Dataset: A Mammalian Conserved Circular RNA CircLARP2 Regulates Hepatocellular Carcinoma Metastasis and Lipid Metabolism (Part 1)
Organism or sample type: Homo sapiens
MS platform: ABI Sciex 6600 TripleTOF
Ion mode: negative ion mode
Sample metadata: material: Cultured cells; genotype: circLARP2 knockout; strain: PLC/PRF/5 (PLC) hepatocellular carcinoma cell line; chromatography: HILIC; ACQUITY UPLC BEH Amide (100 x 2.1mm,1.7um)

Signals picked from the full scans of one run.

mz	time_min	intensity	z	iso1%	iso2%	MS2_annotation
1536.1272	9.97	1.3e6	1	108	-
899.5677	9.97	1.2e6	1	57	-	PI 39:4, C48H85O13P [M-H]-
790.5636	9.99	1.1e8	1	48	13
1492.0799	9.99	4.8e6	1	90	-
676.5310	9.99	2.5e6	1	39	9	C37H75NO7P-
1463.0677	9.99	1.2e6	-	-	-
746.5159	10.00	2.8e8	1	48	13
1495.0374	10.00	5.6e6	1	48	16
814.5035	10.00	2.4e6	1	46	-
1518.0974	10.05	1.9e6	1	95	-
1520.0466	10.05	1.6e6	1	105	60
776.5259	10.07	2.7e6	1	51	17
772.5315	10.08	8.2e7	1	53	15	C45H75NO7P-
854.5949	10.08	1.0e7	1	54	15	PC 38:4, C46H84NO8P [M+HCOO]-
568.4968	10.08	4.8e6	1	33	8	C34H66NO5-
696.4997	10.08	2.0e6	1	41	12
816.5791	10.10	5.6e7	1	51	14	PC 35:2, C43H82NO8P [M+HCOO]-
740.5268	10.10	2.5e7	1	45	13	PE 36:3, C41H76NO8P [M-H]-
812.5472	10.10	3.0e6	1	54	14
840.5186	10.10	1.3e6	1	40	-
756.5576	10.12	4.0e6	1	48	12	C42H80NO8P [M-H]-
1490.1023	10.12	1.2e6	1	101	-
762.5684	10.13	7.8e7	1	47	11
702.5470	10.13	7.2e6	1	49	10	C39H77NO7P-
812.5845	10.18	3.5e7	1	52	16	C44H82NO7P [M+HCOO]-
752.5633	10.18	2.6e6	1	43	15
901.5852	10.18	1.3e6	1	52	18	PI 39:3, C48H87O13P [M-H]-
764.5267	10.20	2.3e7	1	48	-
786.5687	10.20	1.4e7	1	47	-	C42H80NO7P [M+HCOO]-
752.5269	10.20	1.8e6	1	51	-	C42H76NO8P [M-H]-
776.5538	10.20	1.6e6	-	-	-
726.5474	10.20	1.3e6	1	45	-	C41H78NO7P [M-H]-
913.5853	10.21	3.1e6	1	58	-	PI 40:4, C49H87O13P [M-H]-
848.5840	10.21	2.0e6	1	58	-
750.5348	10.21	1.9e6	-	-	-
646.4841	10.21	1.5e6	1	40	10
838.5999	10.23	3.0e7	1	54	15	C46H84NO7P [M+HCOO]-
887.5690	10.24	6.3e7	1	52	17
955.5568	10.26	1.3e6	1	61	13	C48H85NaO15P-
864.6155	10.28	5.4e6	1	50	18
842.5949	10.29	4.1e6	1	53	18
878.5953	10.31	1.7e7	1	57	-
828.5795	10.33	1.9e7	1	52	15
875.5691	10.33	6.1e6	1	58	18	PI 37:2, C46H85O13P [M-H]-
904.6115	10.33	4.0e6	1	61	-
768.5559	10.33	1.4e6	1	49	13	C43H80NO8P [M-H]-
672.5003	10.34	3.0e7	1	40	10
702.5111	10.34	1.0e7	1	44	11
790.5030	10.34	2.5e6	1	43	15	C42H74NNaO9P-
790.5441	10.34	2.1e6	1	50	18	C45H78NO8P [M-H]-
824.5839	10.34	1.3e6	1	55	-	C45H82NO7P [M+HCOO]-
722.5161	10.36	1.8e8	1	47	12	C41H73NO7P-
750.5690	10.36	3.3e6	1	49	-
1446.0370	10.36	3.2e6	1	89	43	C82H147N2O14P2-
788.5840	10.38	2.0e7	1	49	13	C42H82NO7P [M+HCOO]-
766.5422	10.38	5.1e6	1	46	-
862.6000	10.38	2.5e6	1	53	-	C48H84NO7P [M+HCOO]-
1472.0523	10.38	2.3e6	1	93	57
728.5627	10.39	1.8e6	1	44	13	C41H80NO7P [M-H]-
748.5310	10.41	9.5e7	1	49	13	C43H75NO7P-
760.5290	10.41	8.5e6	1	49	-	C44H76NO7P [M-H]-
752.5261	10.41	5.6e6	1	45	13	PE 37:4, C42H76NO8P [M-H]-
880.6085	10.41	5.5e6	1	54	15	PC 40:5, C48H86NO8P [M+HCOO]-
836.5844	10.41	3.8e6	1	53	-
850.5998	10.41	1.7e6	1	61	-
1456.0788	10.41	1.4e6	1	111	62
816.5197	10.41	1.2e6	1	46	-
698.5159	10.42	1.1e7	1	43	11	C39H73NO7P-
814.5988	10.42	5.2e6	1	50	-
778.5637	10.44	1.1e8	1	47	13
718.5423	10.44	1.2e7	1	39	10	C39H77NO8P-
728.5270	10.44	9.8e6	1	49	12	PE 35:2, C40H76NO8P [M-H]-
1482.0945	10.44	2.8e6	1	96	43
1512.1243	10.44	1.4e6	1	122	64
775.6004	10.46	4.0e7	1	46	12	SM 36:1;O2, C41H83N2O6P [M+HCOO]-
863.5680	10.46	9.0e6	1	50	16	PI 36:1, C45H85O13P [M-H]-
774.5442	10.46	7.2e6	1	50	-
715.5788	10.46	5.8e6	1	46	12	C40H81N2O6P [M-H]-
1508.1117	10.46	2.7e6	1	86	-
1538.1413	10.49	5.5e6	1	91	43
1535.1794	10.49	2.5e6	1	82	49
901.5837	10.49	1.9e6	1	68	28	PI 39:3, C48H87O13P [M-H]-
934.6525	10.49	1.9e6	1	58	21	C49H92NO15-
906.6270	10.50	2.2e6	1	59	21	PC 42:6, C50H88NO8P [M+HCOO]-
872.5679	10.53	2.9e6	-	-	-
804.1363	10.53	2.2e6	-	-	-
774.5717	10.53	1.9e6	-	-	-
804.5793	10.55	9.7e8	1	48	13
744.5579	10.55	8.1e7	1	45	12
805.0116	10.55	3.9e6	1	46	15
1564.1586	10.57	6.8e7	1	96	47
804.1712	10.57	3.7e6	1	47	-
750.5728	10.57	2.0e6	1	47	-
836.6077	10.57	1.2e6	1	67	-
873.5692	10.58	1.6e6	-	-	-
1590.1742	10.61	3.1e7	1	90	51
698.5162	10.63	7.7e6	1	47	11	C39H73NO7P-
760.5322	10.63	6.2e6	1	55	-	C44H76NO7P [M-H]-
854.5941	10.64	7.9e6	1	62	-	PC 38:4, C46H84NO8P [M+HCOO]-
1550.1219	10.64	2.9e6	1	88	49
830.1629	10.64	1.8e6	1	49	-
830.5949	10.65	5.2e8	1	50	15	PC 36:2, C44H84NO8P [M+HCOO]-
790.5424	10.65	6.7e7	1	50	14	C45H78NO8P [M-H]-
1616.1894	10.65	1.7e7	1	110	53
770.5734	10.67	3.8e7	1	45	12
788.5482	10.67	1.9e7	1	52	-
880.6115	10.67	5.5e6	1	60	18
1576.1390	10.67	4.5e6	1	110	46
816.5587	10.67	2.8e6	1	47	-	PE 42:7, C47H80NO8P [M-H]-
710.5156	10.67	2.2e6	1	35	-
814.5995	10.69	5.0e6	1	46	10
915.6010	10.69	1.5e6	1	58	-	PI 40:3, C49H89O13P [M-H]-
740.5266	10.70	5.8e6	1	49	13	PE 36:3, C41H76NO8P [M-H]-
898.5837	10.70	3.0e6	1	44	-
1368.1087	10.70	1.7e6	1	82	43
776.5854	10.72	8.8e6	1	53	13
838.6240	10.72	4.3e6	1	50	-
582.5125	10.73	5.8e7	1	39	8	C35H68NO5-
536.5067	10.73	1.0e7	1	39	11
774.5468	10.75	1.3e7	1	73	19	C45H78NO7P [M-H]-
736.5317	10.75	6.0e6	1	54	12
766.5421	10.78	1.1e7	-	-	-
802.6032	10.78	2.8e6	1	55	-
762.5425	10.78	2.2e6	1	54	14
768.5481	10.78	1.5e6	-	-	-
748.5315	10.80	3.2e7	1	46	-	C43H76NO7P [M-H]-
862.5999	10.80	1.4e7	1	52	-	C48H84NO7P [M+HCOO]-
732.5578	10.80	1.8e6	1	44	13
792.5802	10.81	2.2e7	1	47	12	PC 33:0, C41H82NO8P [M+HCOO]-
690.5106	10.81	4.6e6	1	40	10	PE 32:0, C37H74NO8P [M-H]-
800.5598	10.81	2.3e6	1	59	29
889.5843	10.84	2.5e7	1	55	17
856.6104	10.84	2.2e7	1	54	16	PC 38:3, C46H86NO8P [M+HCOO]-
812.5844	10.84	8.3e6	1	50	-	C44H82NO7P [M+HCOO]-
796.5895	10.84	1.5e6	1	49	11	C45H84NO8P [M-H]-
724.5315	10.86	1.4e7	1	47	10
754.5414	10.86	1.7e6	1	56	-	PE 37:3, C42H78NO8P [M-H]-
838.5988	10.88	3.3e6	1	57	-	C46H84NO7P [M+HCOO]-
608.5285	10.88	2.2e6	1	44	-	C37H70NO5-
772.5983	10.90	3.5e6	1	51	11	C43H82NO10-
1502.1221	10.90	2.1e6	1	92	55
1476.1056	10.90	1.2e6	1	80	47
716.5266	10.92	2.3e8	1	45	11
1434.0588	10.92	5.4e6	1	80	40	C78H151N2O16P2-
784.5139	10.92	3.3e6	1	44	10	C40H76NNaO10P-
777.6186	10.92	2.1e6	1	48	17
1490.1231	10.92	1.5e6	1	107	43
686.5158	10.93	7.0e6	1	41	11	C38H74NO7P [M-H]-
736.5321	10.95	5.5e6	1	44	14
1484.0751	10.97	4.3e6	1	90	-
1460.0757	10.97	3.6e6	1	101	48
1534.0892	10.98	2.7e6	1	84	55
834.5296	10.98	1.7e6	1	58	17
766.5420	10.99	1.9e8	1	48	13
864.6153	10.99	9.5e6	1	58	-	C49H87NO9P-
1510.0897	10.99	5.3e6	1	92	48
742.5423	11.01	2.0e8	1	46	12
792.5556	11.01	2.0e7	1	54	15	PE 40:5, C45H80NO8P [M-H]-
1486.0892	11.01	4.0e6	1	83	42
712.5314	11.01	2.5e6	1	43	10
915.6014	11.01	1.9e6	1	55	20	PI 40:3, C49H89O13P [M-H]-
762.5688	11.03	5.7e7	1	47	-
702.5473	11.03	6.0e6	1	42	-	C39H78NO7P [M-H]-
1464.8994	11.04	8.8e6	1	93	41
810.5295	11.04	2.3e6	1	46	-
840.6145	11.09	4.8e6	1	51	13	C46H86NO7P [M+HCOO]-
1438.8839	11.09	3.8e6	1	82	43
788.5842	11.11	1.5e8	1	48	-
728.5629	11.11	1.4e7	1	45	-	C41H79NO7P-
1532.1696	11.11	2.6e6	1	110	70
856.5716	11.11	1.4e6	1	42	-
1261.8196	11.12	1.9e6	1	65	28
1562.1807	11.12	1.8e6	1	84	-
818.5948	11.14	5.5e7	1	49	13
838.5999	11.14	9.2e6	1	53	-
866.6306	11.14	5.5e6	1	54	16
581.5283	11.14	3.0e6	1	38	11
882.6267	11.14	2.1e6	-	-	-	PC 40:4, C48H88NO8P [M+HCOO]-
538.5226	11.14	1.4e6	1	35	-
814.5999	11.15	3.3e7	1	52	-	C44H84NO7P [M+HCOO]-
584.5281	11.15	7.5e6	1	38	9
758.5733	11.15	3.9e6	1	45	13	C42H81NO8P-
754.5789	11.15	2.6e6	1	52	-	C43H82NO7P [M-H]-
1518.1319	11.15	1.6e6	1	99	-
774.5473	11.19	1.0e8	1	52	-	C45H77NO7P-
764.5841	11.19	6.5e7	1	46	12
844.6104	11.19	2.7e7	1	51	15	PC 37:2, C45H86NO8P [M+HCOO]-
704.5625	11.19	6.4e6	1	43	11	C39H79NO7P-
800.5628	11.19	1.9e6	1	66	-	C47H80NO7P [M-H]-
784.5894	11.19	1.7e6	1	53	15	C44H84NO8P [M-H]-
1494.1316	11.19	1.5e6	1	85	67
842.5355	11.19	1.3e6	1	47	-
1564.2039	11.20	1.4e6	1	84	38
750.5471	11.22	1.2e7	1	52	-	C43H77NO7P-
1520.1473	11.22	2.6e6	1	94	55
1510.1855	11.22	2.1e6	1	102	42
883.6304	11.22	1.2e6	1	32	-
724.5317	11.24	2.6e7	1	46	13
1470.1328	11.25	1.5e6	1	83	38
790.5997	11.27	2.4e8	1	48	13
730.5777	11.27	1.9e7	1	46	12	C41H81NO7P-
1536.1997	11.27	7.0e6	1	91	48
754.5420	11.27	2.9e6	1	48	-	PE 37:3, C42H78NO8P [M-H]-
858.5856	11.31	3.4e6	1	47	17
776.5608	11.33	1.7e7	1	50	15	C45H80NO7P [M-H]-
1562.2156	11.33	2.7e6	1	81	-
780.5580	11.33	2.0e6	1	50	24
816.6153	11.35	4.8e7	1	50	12
840.6155	11.35	9.6e6	1	53	-	C46H86NO7P [M+HCOO]-
596.5280	11.35	2.0e6	1	46	-
756.5937	11.37	3.4e6	1	59	12
712.5315	11.37	2.0e6	1	47	-
866.6312	11.38	4.3e6	1	60	14
802.5754	11.38	2.8e6	1	53	-
884.6000	11.38	1.3e6	1	51	18
584.5281	11.40	1.3e6	1	41	14
792.5583	11.41	8.0e6	1	51	-
870.6266	11.41	2.3e6	1	58	19	PC 39:3, C47H88NO8P [M+HCOO]-
674.5157	11.43	1.1e7	1	38	10	C37H73NO7P-
768.5578	11.45	1.6e7	1	48	14	PE 38:3, C43H80NO8P [M-H]-
1446.1324	11.45	1.3e6	1	83	39
768.5191	11.46	4.5e6	1	52	13
856.6104	11.48	6.6e6	1	55	-	PC 38:3, C46H86NO8P [M+HCOO]-
730.5422	11.49	1.9e7	1	45	12
803.6049	11.49	1.6e6	-	-	-
700.5314	11.51	2.4e8	1	44	11	C39H75NO7P-
1402.0688	11.51	6.5e6	1	82	40	C78H151N2O14P2-
750.5470	11.53	6.7e7	1	51	13
756.5580	11.53	7.5e6	1	45	14
1452.0843	11.53	3.1e6	1	90	55
738.5476	11.53	1.8e6	1	50	18	C42H78NO7P [M-H]-
776.5621	11.54	2.2e7	1	50	10	C45H79NO7P-
778.6003	11.54	5.3e6	1	50	14
1428.0848	11.54	2.9e6	1	86	37
780.5585	11.54	1.9e6	1	48	-
1478.0996	11.54	1.7e6	1	97	55	C84H155N2O14P2-
908.6426	11.54	1.2e6	1	69	-	PC 42:5, C50H90NO8P [M+HCOO]-
726.5471	11.56	7.0e7	1	46	11	C41H77NO7P-
794.5343	11.58	1.5e6	1	52	15	C42H78NNaO9P-
1488.1417	11.59	1.4e6	1	98	-
676.5309	11.59	1.3e6	1	52	-	C37H75NO7P-
806.5946	11.61	2.5e7	1	48	13
1452.8993	11.61	1.4e6	1	83	40
988.6986	11.61	1.4e6	1	65	20
805.6201	11.61	1.2e6	-	-	-
829.6481	11.63	1.7e7	1	51	15	SM 40:2;O2, C45H89N2O6P [M+HCOO]-
769.6245	11.63	1.9e6	1	57	17
746.5734	11.63	1.9e6	1	50	13
1514.1562	11.63	1.4e6	1	91	75
917.6164	11.65	2.2e6	1	57	18	PI 40:2, C49H91O13P [M-H]-
803.6338	11.66	1.3e7	1	48	12	SM 38:1;O2, C43H87N2O6P [M+HCOO]-
743.6097	11.66	1.8e6	1	43	-
962.6808	11.66	1.4e6	1	63	19
802.6007	11.67	5.6e6	-	-	-
832.1698	11.71	1.3e6	1	49	15
832.6105	11.72	3.1e8	1	50	15
858.6258	11.72	1.0e8	1	53	16	PC 38:2, C46H88NO8P [M+HCOO]-
772.5890	11.72	2.2e7	1	45	15	C43H84NO8P [M-H]-
1620.2204	11.72	9.1e6	1	96	51
798.6053	11.72	6.3e6	1	48	12
1646.2365	11.72	5.9e6	1	94	50
900.5979	11.72	3.8e6	1	50	16
688.5303	11.74	1.2e6	-	-	-	C38H76NO7P [M-H]-
1643.2760	11.75	1.4e6	1	99	60
1014.7124	11.75	1.2e6	1	53	-
855.6627	11.77	2.8e7	1	55	16	C47H91N2O6P [M+HCOO]-
794.5737	11.79	3.9e6	1	50	14	PE 40:4, C45H82NO8P [M-H]-
795.6410	11.79	2.8e6	1	58	19
1556.1684	11.79	1.4e6	1	93	47
768.5577	11.82	4.0e7	1	50	12	PE 38:3, C43H80NO8P [M-H]-
829.6480	11.82	1.4e7	1	51	16	SM 40:2;O2, C45H89N2O6P [M+HCOO]-
738.5474	11.82	2.3e6	1	49	-
836.5454	11.82	1.7e6	1	51	-	C44H80NNaO10P-
769.6227	11.84	1.7e6	1	49	15	C44H86N2O6P-
842.6310	11.86	3.3e6	1	53	12
804.6159	11.87	7.3e6	1	51	11	C43H86NO7P [M+HCOO]-
802.5777	11.87	6.4e6	1	54	35
764.5601	11.87	1.3e6	1	59	14
926.6145	11.89	1.7e6	1	56	19
756.5578	11.91	4.5e6	1	50	12
610.5438	11.94	2.0e7	1	43	9	C37H72NO5-
564.5381	11.94	3.3e6	1	38	9
890.6316	11.94	2.8e6	1	60	-
884.6419	11.96	9.6e6	1	55	16
776.5629	11.96	9.2e6	1	51	-	C45H79NO7P-
718.5421	11.96	4.7e6	1	46	13
820.6116	11.96	3.0e6	1	48	13	PC 35:0, C43H86NO8P [M+HCOO]-
600.5153	11.96	1.2e6	1	44	32
840.6152	11.99	2.8e6	1	52	-	C46H86NO7P [M+HCOO]-
752.5625	12.02	8.6e6	1	48	-	C43H80NO7P [M-H]-
812.5456	12.04	7.1e6	1	48	13
1516.1372	12.04	1.5e6	1	83	43
744.5579	12.06	2.1e8	1	47	13
770.5732	12.06	2.5e7	1	51	14
1490.1211	12.06	6.2e6	1	95	51
831.6695	12.06	1.5e6	1	58	16
826.6454	12.06	1.5e6	1	60	-	C47H88NO10-
874.5154	12.06	1.2e6	1	46	12
1381.8620	12.07	5.5e6	1	82	34
820.5880	12.07	2.0e6	1	51	13	PE 42:5, C47H84NO8P [M-H]-
782.5731	12.07	2.0e6	1	52	19
830.6332	12.07	1.8e6	1	28	-
714.5472	12.09	1.2e7	1	46	12	C40H78NO7P [M-H]-
800.6285	12.09	2.3e6	1	48	12
1466.9150	12.11	2.0e7	1	82	38
794.5736	12.11	3.2e6	1	52	-	PE 40:4, C45H82NO8P [M-H]-
805.6490	12.11	1.8e6	1	59	-	SM 38:0;O2, C43H89N2O6P [M+HCOO]-
892.6470	12.14	3.2e6	1	57	-	C50H90NO7P [M+HCOO]-
1355.8465	12.14	1.9e6	1	85	35	C67H123N2O25-
1002.7135	12.16	2.0e6	1	66	21	C54H100NO15-
790.6003	12.18	6.0e6	1	51	-
852.6602	12.18	2.5e6	1	57	17	C49H90NO10-
843.6645	12.20	2.5e7	1	55	16	SM 41:2;O2, C46H91N2O6P [M+HCOO]-
1263.8353	12.20	4.2e6	1	78	31
783.6422	12.20	2.7e6	1	49	13
911.6545	12.20	2.0e6	1	56	15
842.6316	12.21	5.3e6	-	-	-
826.6449	12.21	1.5e6	1	56	18	C47H88NO10-
875.6898	12.23	1.7e6	1	53	17
816.6158	12.25	3.6e7	1	44	-	C44H86NO7P [M+HCOO]-
740.5631	12.25	5.3e6	1	45	13	C42H79NO7P-
872.6420	12.25	4.3e6	1	54	16	PC 39:2, C47H90NO8P [M+HCOO]-
756.5939	12.25	3.0e6	1	41	-
884.6027	12.25	2.0e6	1	44	-
818.6566	12.25	1.3e6	-	-	-
846.6265	12.26	7.9e6	1	51	17	PC 37:1, C45H88NO8P [M+HCOO]-
1219.8091	12.28	8.8e6	1	69	29	C63H115N2O20-
796.5893	12.28	2.7e6	1	51	-	PE 40:3, C45H84NO8P [M-H]-
802.5788	12.30	5.4e6	1	55	-	C47H82NO7P [M-H]-
1173.8039	12.30	3.4e6	1	75	28
778.5785	12.32	4.2e6	1	50	-	C45H81NO7P-
792.6156	12.35	2.5e7	1	49	14
609.5598	12.35	4.9e6	1	44	9	C37H73N2O4-
1193.7938	12.35	2.9e6	1	69	29
732.5939	12.35	2.0e6	1	49	13	C41H83NO7P-
612.5594	12.35	1.8e6	1	40	10
860.6017	12.35	1.5e6	1	55	17
752.5629	12.37	1.3e7	1	50	15	C43H80NO7P [M-H]-
1147.7877	12.37	1.4e6	1	65	25
1178.7826	12.40	2.3e7	1	70	28	C61H112NO20-
1132.7770	12.40	3.0e6	1	66	29
1246.7694	12.40	2.2e6	1	73	31
804.5941	12.42	7.1e6	1	54	15	C47H83NO7P-
818.6311	12.44	3.6e7	1	51	15
770.5734	12.46	1.8e7	1	49	13
758.6102	12.46	2.6e6	1	50	13	C43H85NO7P-
1152.7672	12.47	7.6e6	1	65	26	C59H110NO20-
886.6185	12.47	2.6e6	1	53	17
868.6473	12.47	2.4e6	1	50	-
838.5612	12.47	1.6e6	1	46	14
894.6630	12.49	2.9e6	1	59	18
624.5597	12.52	1.5e6	1	41	9
702.5473	12.56	1.1e7	1	47	-	C39H77NO7P-
840.6604	12.57	2.7e6	1	60	12	C48H90NO10-
844.6466	12.59	1.3e7	1	49	12
796.5507	12.59	6.7e6	1	46	13
758.5737	12.59	3.4e6	1	47	13
796.5897	12.59	2.1e6	1	47	-	C45H84NO8P [M-H]-
872.6868	12.61	2.3e6	1	60	20
1458.1321	12.61	1.9e6	1	91	45	C82H159N2O14P2-
728.5631	12.63	9.4e7	1	46	12	C41H79NO7P-
778.5788	12.64	4.2e6	1	54	-	C45H81NO7P-
1084.7169	12.64	1.8e6	1	63	21
1700.2922	12.64	1.3e6	1	103	62
1016.7293	12.66	3.2e7	1	63	22	C55H102NO15-
970.7237	12.66	9.8e6	1	62	20
1541.2423	12.66	2.5e6	1	92	49
834.6259	12.69	1.5e6	1	50	13
704.5631	12.71	1.6e6	1	46	15
857.6786	12.73	2.9e8	1	54	16	C48H94N2O8P-
797.6570	12.73	3.0e7	1	51	13
1670.3584	12.73	9.4e6	1	119	65
990.7135	12.74	1.3e7	1	55	22	C53H100NO15-
925.6666	12.74	6.3e6	-	-	-
944.7075	12.74	4.1e6	1	61	22
1644.3427	12.77	3.7e6	1	113	55
754.5785	12.79	1.6e7	1	49	14	C43H81NO7P-
831.6631	12.81	1.0e8	1	51	15
860.6418	12.81	1.5e7	1	56	18	PC 38:1, C46H90NO8P [M+HCOO]-
771.6412	12.81	1.2e7	1	52	14
886.6575	12.81	1.1e7	1	56	19	PC 40:2, C48H92NO8P [M+HCOO]-
1618.3269	12.81	1.4e6	1	104	63
780.5944	12.82	3.1e6	1	50	16	C45H84NO7P [M-H]-
899.6505	12.84	4.8e6	1	54	16
883.6949	12.86	1.6e6	1	54	20	SM 44:3;O2, C49H95N2O6P [M+HCOO]-
665.5389	12.88	1.3e6	1	50	14
912.6739	12.89	3.7e6	1	57	21	PC 42:3, C50H94NO8P [M+HCOO]-
926.6701	12.95	3.4e6	-	-	-
742.5786	12.95	2.0e6	1	44	-	C42H82NO7P [M-H]-
1166.7832	12.98	2.6e6	1	70	26	C60H112NO20-
993.6545	12.98	1.5e6	1	60	-
664.5914	13.05	1.5e7	1	44	11	C41H78NO5-
1018.7452	13.05	2.7e6	1	59	22	C55H104NO15-
618.5854	13.05	2.1e6	1	51	12	C40H76NO3-
654.5627	13.05	1.5e6	-	-	-
772.5894	13.07	5.9e6	1	49	14	PE 38:1, C43H84NO8P [M-H]-
655.5659	13.07	1.4e6	1	42	17
922.6638	13.09	5.5e6	1	59	17
854.6761	13.10	7.2e7	1	57	17
808.6704	13.10	1.4e7	1	54	15	C48H90NO8-
